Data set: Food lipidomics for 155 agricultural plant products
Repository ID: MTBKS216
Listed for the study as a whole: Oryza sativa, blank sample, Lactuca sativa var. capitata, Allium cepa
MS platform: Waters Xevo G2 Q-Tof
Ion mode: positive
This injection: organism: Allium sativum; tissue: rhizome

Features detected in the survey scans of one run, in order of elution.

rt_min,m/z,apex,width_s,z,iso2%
0.06,190.960,5.1e2,2,-,-
0.06,188.963,3.9e2,1,-,-
0.07,144.985,5.1e2,3,-,-
0.07,147.935,3.5e2,1,-,-
0.08,190.956,7.2e2,2,-,-
0.10,170.130,6.0e2,4,-,-
0.10,158.159,2.3e2,2,-,-
0.12,188.959,6.2e2,7,-,-
0.12,155.977,4.8e2,4,-,-
0.13,146.982,3.9e2,2,-,-
0.13,197.004,8.2e2,6,-,-
0.14,190.962,6.2e2,3,-,-
0.15,177.055,3.2e2,2,-,-
0.16,197.002,8.1e2,2,-,-
0.16,178.086,3.3e2,2,-,-
0.18,391.277,3.6e2,2,-,-
0.19,144.983,7.0e2,5,-,-
0.20,146.982,2.9e2,3,-,-
0.21,190.959,7.0e2,2,-,-
0.21,170.126,6.8e2,2,-,-
0.21,188.955,4.9e2,1,-,-
0.21,155.978,4.8e2,2,-,-
0.22,147.933,7.4e2,8,-,-
0.22,183.152,5.0e2,3,-,-
0.22,199.175,4.5e2,4,-,-
0.23,167.145,5.3e2,1,-,-
0.25,307.102,3.8e2,3,-,-
0.25,271.023,7.7e2,2,-,-
0.25,171.156,6.4e2,3,-,-
0.25,173.078,3.8e2,4,-,-
0.25,163.058,8.6e2,3,-,-
0.25,145.055,7.7e2,3,-,-
0.25,152.073,6.0e2,5,-,-
0.25,360.152,4.4e2,4,-,-
0.25,236.994,3.6e2,3,-,-
0.25,130.163,3.3e2,4,-,-
0.26,289.090,7.4e2,3,-,-
0.26,210.110,4.7e2,2,-,-
0.26,165.061,4.6e2,2,-,-
0.26,176.014,4.0e2,2,-,-
0.26,229.153,3.9e2,3,-,-
0.26,160.038,3.7e2,2,-,-
0.26,216.065,3.6e2,2,-,-
0.26,511.160,2.6e2,2,-,-
0.26,259.118,8.8e2,3,-,-
0.26,262.094,8.4e2,2,-,-
0.26,527.147,7.1e2,2,-,-
0.26,130.087,4.5e2,4,-,-
0.26,173.083,4.2e2,3,-,-
0.26,336.126,4.1e2,2,-,-
0.26,219.017,3.9e2,2,-,-
0.26,316.190,3.7e2,3,-,-
0.26,151.094,2.9e2,2,-,-
0.26,140.071,2.7e2,3,-,-
0.26,193.145,2.6e2,3,-,-
0.27,128.073,5.4e2,4,-,-
0.27,225.116,4.4e2,2,-,-
0.27,156.044,3.7e2,3,-,-
0.27,104.109,3.6e2,3,-,-
0.27,172.137,3.4e2,2,-,-
0.27,162.114,2.5e2,2,-,-
0.28,118.088,9.2e2,3,-,-
0.28,281.092,5.3e2,3,-,-
0.28,180.087,4.9e2,2,-,-
0.28,337.049,4.5e2,2,-,-
0.28,163.065,4.0e2,2,-,-
0.28,218.138,3.7e2,3,-,-
0.28,190.104,3.2e2,5,-,-
0.28,194.079,3.0e2,2,-,-
0.28,126.057,2.8e2,2,-,-
0.28,151.099,2.7e2,4,-,-
0.28,447.000,2.3e2,3,-,-
0.28,273.007,8.6e2,2,-,-
0.28,150.058,8.0e2,3,-,-
0.28,195.123,6.0e2,3,-,-
0.28,217.037,5.7e2,2,-,-
0.28,289.098,4.2e2,2,-,-
0.28,146.120,3.7e2,5,-,-
0.28,134.998,3.1e2,2,-,-
0.28,336.115,2.7e2,2,-,-
0.28,251.180,2.7e2,3,-,-
0.29,378.996,8.7e2,2,-,-
0.29,383.076,8.4e2,2,-,-
0.29,150.056,7.6e2,2,-,-
0.29,543.130,7.5e2,3,-,-
0.29,501.039,6.8e2,5,-,-
0.29,120.980,6.5e2,1,-,-
0.29,190.109,4.2e2,3,-,-
0.29,239.145,3.7e2,2,-,-
0.29,167.108,3.2e2,3,-,-
0.29,178.083,3.0e2,2,-,-
0.29,264.983,2.4e2,2,-,-
0.29,182.192,9.0e2,5,-,-
0.29,157.087,6.0e2,3,-,-
0.29,182.081,5.9e2,5,-,-
0.29,178.090,5.1e2,2,-,-
0.29,189.136,3.4e2,2,-,-
0.29,172.096,3.2e2,3,-,-
0.29,120.082,3.0e2,4,-,-
0.29,155.110,2.9e2,3,-,-
